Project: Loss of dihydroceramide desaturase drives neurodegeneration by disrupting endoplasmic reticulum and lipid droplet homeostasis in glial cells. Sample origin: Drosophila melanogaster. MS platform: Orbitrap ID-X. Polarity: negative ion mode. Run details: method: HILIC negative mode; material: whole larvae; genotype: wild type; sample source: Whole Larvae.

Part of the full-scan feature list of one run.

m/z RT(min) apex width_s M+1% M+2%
103.040 5.76 3.0e4 8 - -
131.046 5.76 2.2e4 6 - -
134.047 5.78 2.2e4 6 - -
74.025 5.79 3.1e4 4 - -
653.141 5.79 2.4e4 8 - -
91.022 5.80 8.8e4 9 - -
168.028 5.81 4.9e4 13 8 -
173.489 5.81 2.6e4 6 - -
306.087 5.81 1.9e4 9 - -
141.021 5.81 4.6e4 9 - -
147.043 5.81 3.4e4 10 - -
315.081 5.82 4.0e4 9 - -
275.089 5.82 2.6e4 9 - -
231.062 5.82 2.2e4 6 - -
217.083 5.82 1.3e4 11 - -
613.162 5.83 8.0e4 6 25 10
272.089 5.83 3.7e4 8 - -
653.142 5.83 3.2e4 5 17 -
635.144 5.83 1.4e4 3 - -
99.009 5.84 1.4e5 4 - -
215.033 5.84 5.5e4 2 - -
189.088 5.84 4.5e4 8 10 -
307.074 5.84 2.9e4 5 - -
328.058 5.84 2.8e4 9 - -
217.030 5.84 1.5e4 2 - -
288.066 5.84 1.4e4 8 - -
97.041 5.84 4.9e4 5 - -
74.025 5.85 3.1e4 10 - -
103.059 5.85 2.3e4 11 13 -
261.073 5.87 3.6e4 6 - -
103.040 5.87 2.8e4 10 - -
323.028 5.87 1.8e4 6 - -
114.056 5.88 1.6e5 3 - -
99.009 5.88 1.1e5 2 - -
664.119 5.88 7.9e4 6 23 6
141.021 5.88 4.1e4 5 - -
173.488 5.88 2.1e4 7 - -
153.036 5.88 1.9e4 2 - -
89.037 5.88 1.5e4 10 - -
93.046 5.89 1.8e5 3 - -
331.555 5.89 1.9e4 7 - -
358.032 5.90 3.7e4 4 9 -
154.058 5.90 2.3e4 3 - -
323.097 5.90 1.7e4 8 17 -
154.066 5.90 3.4e4 4 - -
110.072 5.91 1.2e5 4 6 -
366.049 5.91 6.9e4 8 11 -
155.059 5.92 5.4e4 4 - -
112.040 5.93 4.2e4 4 - -
137.036 5.94 5.9e4 6 8 -
91.022 5.94 8.1e4 5 - -
130.051 5.94 7.9e4 11 5 -
366.050 5.94 5.3e4 6 15 -
118.041 5.94 3.5e4 12 - -
108.057 5.94 1.4e4 12 - -
110.072 5.95 1.3e5 3 - -
112.040 5.96 5.8e4 3 8 -
155.059 5.96 5.3e4 7 11 -
156.066 5.96 2.2e4 11 - -
521.122 5.96 1.7e4 5 - -
411.166 5.96 1.4e4 2 - -
89.024 5.97 1.3e5 3 - -
167.021 5.97 8.2e4 2 - -
136.052 5.97 4.1e4 12 7 -
215.033 5.97 1.6e4 2 - -
132.030 5.98 3.2e4 2 - -
110.072 5.98 1.1e5 6 - -
91.030 5.98 4.8e4 3 - -
89.044 5.99 6.4e4 4 - -
176.044 5.99 4.0e4 10 8 -
411.166 5.99 1.8e4 5 20 -
117.022 5.99 1.7e4 17 - -
346.055 6.02 5.0e4 5 - -
101.024 6.02 4.6e4 3 - -
154.066 6.02 3.4e4 5 - -
256.096 6.02 1.3e4 8 - -
91.022 6.02 9.6e4 3 - -
76.970 6.02 5.3e4 10 - -
112.040 6.02 4.6e4 7 - -
95.980 6.02 3.0e4 13 - -
243.099 6.02 1.6e4 8 - -
190.018 6.02 1.3e4 5 - -
154.067 6.02 1.3e4 4 - -
89.044 6.03 4.1e4 3 - -
74.025 6.03 2.3e4 3 - -
113.036 6.04 5.2e4 3 - -
91.030 6.05 5.3e4 7 8 -
118.051 6.05 5.2e4 13 - -
101.024 6.05 3.8e4 3 - -
90.010 6.05 3.5e4 24 - -
96.970 6.05 1.9e4 11 - -
178.051 6.06 1.1e5 18 - -
97.041 6.06 5.3e4 5 5 -
247.094 6.06 1.7e4 7 - -
157.052 6.08 1.5e4 3 - -
113.036 6.09 1.7e5 3 6 -
966.948 6.09 1.9e4 7 - -
91.022 6.11 8.8e4 3 - -
135.045 6.11 4.9e4 8 - -
89.044 6.11 2.2e4 21 - -
196.062 6.12 1.2e5 9 9 -
114.020 6.12 5.9e4 10 - -
167.044 6.12 3.2e4 11 - -
967.449 6.12 2.0e4 7 25 -
817.175 6.12 1.5e4 5 - -
78.959 6.13 5.5e4 2 - -
95.025 6.13 2.5e4 14 - -
794.158 6.13 1.8e4 7 - -
132.050 6.14 7.2e4 10 - -
540.056 6.14 4.3e4 4 - -
313.113 6.14 1.9e4 8 - -
147.066 6.15 5.1e4 8 - -
160.061 6.15 1.6e4 9 - -
808.174 6.16 1.3e5 7 27 8
78.959 6.16 8.7e4 1 - -
101.024 6.17 5.7e4 3 - -
145.057 6.17 2.0e4 7 - -
91.022 6.17 8.0e4 3 - -
215.115 6.19 1.3e5 8 8 -
834.119 6.19 8.7e4 6 28 10
540.056 6.19 4.3e4 6 22 -
101.072 6.19 2.5e4 8 - -
339.057 6.19 2.0e4 7 - -
96.970 6.20 4.4e4 4 - -
794.160 6.20 1.3e4 4 - -
317.075 6.20 6.5e4 3 11 -
99.020 6.20 6.4e4 13 - -
514.126 6.20 6.3e4 2 - -
663.107 6.20 6.2e4 3 25 -
146.059 6.20 5.6e4 8 11 -
98.025 6.20 3.8e4 11 - -
685.136 6.20 3.0e4 5 - -
95.980 6.20 2.5e4 27 - -
130.087 6.21 8.9e4 27 - -
202.079 6.21 8.5e4 8 - -
473.163 6.21 6.1e4 4 25 -
147.026 6.21 5.6e4 3 - -
112.052 6.21 5.5e4 31 - -
91.030 6.21 5.2e4 11 - -
83.025 6.21 4.8e4 6 - -
173.488 6.21 2.5e4 5 - -
515.035 6.21 1.7e4 4 - -
146.046 6.22 1.7e5 5 - -
152.996 6.22 3.4e4 7 - -
130.041 6.22 1.9e4 15 - -
683.226 6.22 1.8e4 2 - -
113.036 6.23 1.3e5 3 - -
685.139 6.23 2.4e4 5 24 -
109.041 6.23 2.3e4 10 - -
147.038 6.23 1.6e4 10 - -
89.024 6.24 1.3e5 9 - -
488.184 6.24 4.8e4 4 23 -
141.021 6.25 5.7e4 14 - -
171.011 6.25 3.1e4 5 19 -
102.028 6.25 1.7e4 10 - -
319.043 6.26 9.7e4 7 8 -
473.164 6.26 3.8e4 4 - -
167.021 6.26 2.9e4 5 - -
855.242 6.26 2.7e4 5 33 -
496.180 6.26 2.2e4 7 - -
377.085 6.26 1.4e4 7 - -
134.061 6.26 1.4e4 21 - -
810.142 6.26 1.3e4 7 61 -
526.088 6.26 1.3e4 2 - -
489.147 6.26 1.4e5 5 22 8
76.970 6.26 4.9e4 7 - -
384.114 6.26 3.7e4 5 21 -
173.489 6.26 3.2e4 7 - -
487.131 6.26 1.7e4 7 22 -
88.042 6.26 1.3e4 11 - -
85.030 6.27 1.0e5 7 - -
91.022 6.27 1.0e5 6 - -
495.044 6.27 1.4e4 5 - -
78.959 6.28 1.7e5 7 - -
302.057 6.28 6.1e4 6 - -
696.191 6.28 5.5e4 4 20 -
357.104 6.28 1.3e4 4 - -
495.042 6.28 1.3e4 7 - -
683.227 6.29 5.3e4 6 31 -
354.072 6.29 5.3e4 6 - -
227.115 6.29 3.7e4 8 - -
670.246 6.29 3.2e4 4 22 -
401.130 6.29 2.6e4 9 - -
673.215 6.29 1.8e4 3 - -
96.009 6.29 1.4e4 17 - -
103.040 6.29 1.9e5 11 5 -
83.025 6.29 4.6e4 2 - -
102.056 6.29 4.3e4 15 - -
502.110 6.29 3.5e4 3 - -
490.151 6.29 2.7e4 5 - -
330.096 6.29 1.5e4 3 - -
323.028 6.30 1.8e5 8 10 -
85.030 6.30 8.9e4 5 6 -
672.215 6.30 6.0e4 5 26 13
328.128 6.30 6.0e4 6 15 -
300.049 6.30 4.4e4 10 9 -
502.111 6.30 2.9e4 4 16 -
524.176 6.30 2.7e4 5 19 -
855.281 6.30 1.5e4 5 27 -
707.241 6.31 2.4e4 3 - -
127.051 6.32 1.2e5 4 - -
173.488 6.32 2.6e4 6 - -
129.022 6.32 1.9e4 6 - -
169.012 6.33 1.5e4 8 - -
280.036 6.34 1.4e5 6 - -
168.043 6.34 1.2e5 8 - -
91.022 6.34 9.8e4 7 - -
225.065 6.34 4.3e4 9 8 -
119.025 6.34 4.0e4 7 9 -
242.080 6.34 3.3e4 8 - -
707.244 6.34 2.8e4 3 30 -
168.991 6.34 1.7e4 9 - -
670.247 6.34 1.6e4 3 - -
122.985 6.35 5.6e4 5 - -
91.030 6.35 5.0e4 3 - -
83.025 6.35 4.6e4 9 - -
152.012 6.35 2.1e4 7 - -
147.045 6.35 1.3e4 7 - -
548.191 6.36 2.0e4 5 29 -
130.041 6.36 1.4e4 2 - -
95.962 6.36 4.3e4 7 - -
489.148 6.36 3.1e4 3 - -
662.104 6.36 1.8e4 3 - -
548.194 6.36 1.6e4 4 36 -
98.974 6.36 1.5e4 8 - -
127.051 6.37 7.1e4 7 - -
114.056 6.38 1.4e5 2 - -
287.101 6.38 2.6e4 7 - -
707.245 6.38 1.6e4 3 - -
89.025 6.39 1.0e5 4 - -
141.021 6.39 5.5e4 3 - -
302.057 6.39 3.1e4 5 - -
662.104 6.39 2.1e4 5 - -
131.046 6.40 1.2e5 5 - -
91.030 6.41 4.5e4 3 9 -
83.025 6.41 4.2e4 4 - -
91.022 6.43 1.0e5 3 - -
99.020 6.43 7.1e4 5 - -
167.021 6.43 5.7e4 2 - -
116.072 6.43 3.8e4 28 - -
179.056 6.43 3.1e4 6 - -
159.031 6.43 2.3e4 11 - -
260.125 6.43 2.1e4 6 - -
133.014 6.43 2.1e4 7 - -
346.055 6.43 1.7e4 2 - -
130.041 6.43 1.6e4 4 - -
100.986 6.43 1.5e4 5 - -
96.977 6.43 1.4e4 11 - -
203.067 6.43 1.4e4 5 - -
321.130 6.43 1.4e4 5 - -
143.035 6.43 2.7e4 10 - -
489.148 6.44 1.6e4 4 - -
487.179 6.44 1.3e4 3 - -
85.030 6.45 2.4e4 4 - -
128.035 6.46 1.5e5 3 - -
161.045 6.47 1.8e5 7 6 -
91.022 6.47 9.5e4 2 - -
163.025 6.47 2.2e4 5 - -
229.012 6.48 1.6e5 6 5 -
145.014 6.48 1.2e5 4 - -
99.020 6.48 5.9e4 6 4 -
556.165 6.48 3.3e4 3 15 -
221.067 6.48 2.1e4 8 - -
157.052 6.48 1.8e4 29 - -
128.035 6.49 1.5e5 2 - -
540.055 6.49 1.7e4 6 16 -
91.022 6.50 9.1e4 6 - -
158.925 6.51 3.5e4 2 - -
167.021 6.52 4.6e4 2 - -
259.023 6.53 1.5e4 9 - -
540.056 6.53 1.3e4 5 - -
118.952 6.53 1.3e4 16 - -
429.105 6.53 1.3e4 4 - -
274.105 6.54 2.7e4 5 - -
152.996 6.54 1.7e4 8 - -
215.046 6.54 1.3e4 6 - -
625.060 6.54 1.3e4 5 - -
128.035 6.55 1.2e5 4 - -
440.090 6.55 1.8e4 7 - -
294.083 6.55 1.6e4 5 - -
475.990 6.55 1.3e4 3 - -
821.015 6.55 1.3e4 6 - -
211.001 6.56 2.2e4 15 - -
723.038 6.56 1.5e4 6 - -
158.925 6.57 1.9e5 3 - -
410.002 6.57 2.4e4 8 - -
194.941 6.57 1.4e4 4 - -
180.067 6.57 8.8e4 2 8 -
167.021 6.57 7.3e4 2 - -
303.053 6.58 1.3e5 2 - -
507.980 6.58 1.1e5 4 - -
605.957 6.58 6.1e4 5 8 -
146.046 6.58 3.7e4 2 - -
91.022 6.59 8.2e4 9 - -
74.025 6.59 4.2e4 3 - -
703.936 6.59 2.9e4 7 - -
766.107 6.59 2.2e4 4 - -
174.947 6.59 2.0e4 11 - -
194.952 6.59 1.6e4 7 - -
194.941 6.60 1.8e4 5 - -
98.974 6.61 6.8e4 10 - -
390.901 6.61 7.9e4 4 - -
154.062 6.63 1.9e5 2 - -
341.108 6.63 1.2e5 2 12 -
145.014 6.63 1.2e5 2 - -
141.021 6.63 1.1e5 2 - -
537.063 6.63 1.1e5 2 14 -
101.024 6.63 1.1e5 5 - -
268.984 6.63 9.5e4 2 - -
131.046 6.63 8.8e4 2 - -
306.076 6.63 7.3e4 2 - -
90.010 6.63 7.0e4 2 - -
289.038 6.63 6.9e4 2 - -
280.036 6.63 5.8e4 2 - -
382.550 6.63 5.4e4 6 7 -
243.039 6.63 5.3e4 2 - -
605.959 6.63 5.1e4 4 - -
127.051 6.63 4.7e4 2 - -
123.902 6.63 4.5e4 33 - -
102.056 6.63 4.2e4 2 - -
143.035 6.63 3.4e4 14 - -
113.024 6.63 3.3e4 2 - -
216.928 6.63 2.8e4 9 - -
475.989 6.63 2.8e4 2 - -
174.957 6.63 2.7e4 2 - -
245.007 6.63 2.4e4 2 - -
80.963 6.63 2.3e4 9 - -
156.946 6.63 2.3e4 2 - -
573.968 6.63 2.2e4 2 - -
182.059 6.63 2.2e4 2 - -
132.030 6.63 2.1e4 3 - -
378.013 6.63 2.0e4 2 - -
323.028 6.63 1.9e4 2 - -
314.905 6.63 1.9e4 8 - -
253.218 6.63 1.9e4 2 - -
198.918 6.63 1.8e4 8 - -
254.698 6.63 1.8e4 6 - -
194.047 6.63 1.7e4 3 - -
274.105 6.63 1.4e4 3 - -
766.111 6.64 3.6e4 7 27 -
488.879 6.64 1.8e4 4 - -
300.049 6.65 5.6e4 10 - -
398.026 6.65 2.2e4 7 - -
233.078 6.65 1.6e4 7 - -
194.952 6.66 1.5e4 6 - -
537.065 6.68 6.5e4 8 - -
445.015 6.68 2.0e4 2 - -
239.017 6.68 1.4e4 8 - -
133.011 6.69 7.8e4 6 - -
167.021 6.69 3.7e4 5 - -
704.054 6.71 1.4e4 6 - -
101.024 6.71 5.3e4 5 - -
445.018 6.71 4.2e4 4 11 -
635.043 6.71 2.3e4 3 - -
83.014 6.71 1.3e4 5 - -
133.025 6.72 1.7e4 5 - -
274.026 6.73 1.6e5 5 7 34
161.045 6.73 1.5e5 6 - -
230.991 6.73 7.0e4 5 - -
72.993 6.74 2.3e4 11 - -
121.029 6.74 1.4e4 5 - -
89.024 6.74 1.9e5 4 - -
607.079 6.75 9.0e4 3 28 7
348.043 6.75 3.1e4 6 - -
128.035 6.76 1.8e5 8 - -
71.014 6.76 1.6e5 6 - -
114.056 6.76 1.5e5 8 - -
879.182 6.76 4.3e4 4 - -
152.986 6.76 1.4e4 2 - -
89.024 6.77 1.8e5 8 - -
221.067 6.77 3.2e4 7 - -
308.992 6.77 2.4e4 4 - -
74.991 6.77 1.6e4 2 - -
440.090 6.77 1.9e5 6 26 -
341.094 6.77 1.3e5 8 - -
816.213 6.77 6.6e4 2 - -
689.157 6.77 6.0e4 5 52 -
201.991 6.77 5.6e4 9 - -
179.056 6.77 4.9e4 5 - -
948.193 6.77 4.6e4 3 - -
173.016 6.77 3.8e4 9 - -
952.263 6.77 3.6e4 2 70 -
275.125 6.77 3.0e4 6 - -
96.977 6.77 2.8e4 6 - -
816.713 6.77 2.4e4 3 - -
341.120 6.78 1.3e5 3 - -
303.035 6.78 5.8e4 6 - -
556.164 6.78 5.1e4 3 - -
644.651 6.78 4.0e4 6 44 -
986.769 6.78 3.7e4 6 82 -
96.971 6.78 3.7e4 6 - -
473.592 6.78 3.5e4 3 - -
256.237 6.78 2.9e4 27 - -
284.268 6.78 2.4e4 19 - -
86.801 6.78 1.7e4 4 - -
109.041 6.78 1.3e4 3 - -
133.017 6.79 2.0e5 6 - -
903.777 6.79 1.3e5 4 - -
732.215 6.79 4.8e4 5 - -
228.205 6.79 1.6e4 3 - -
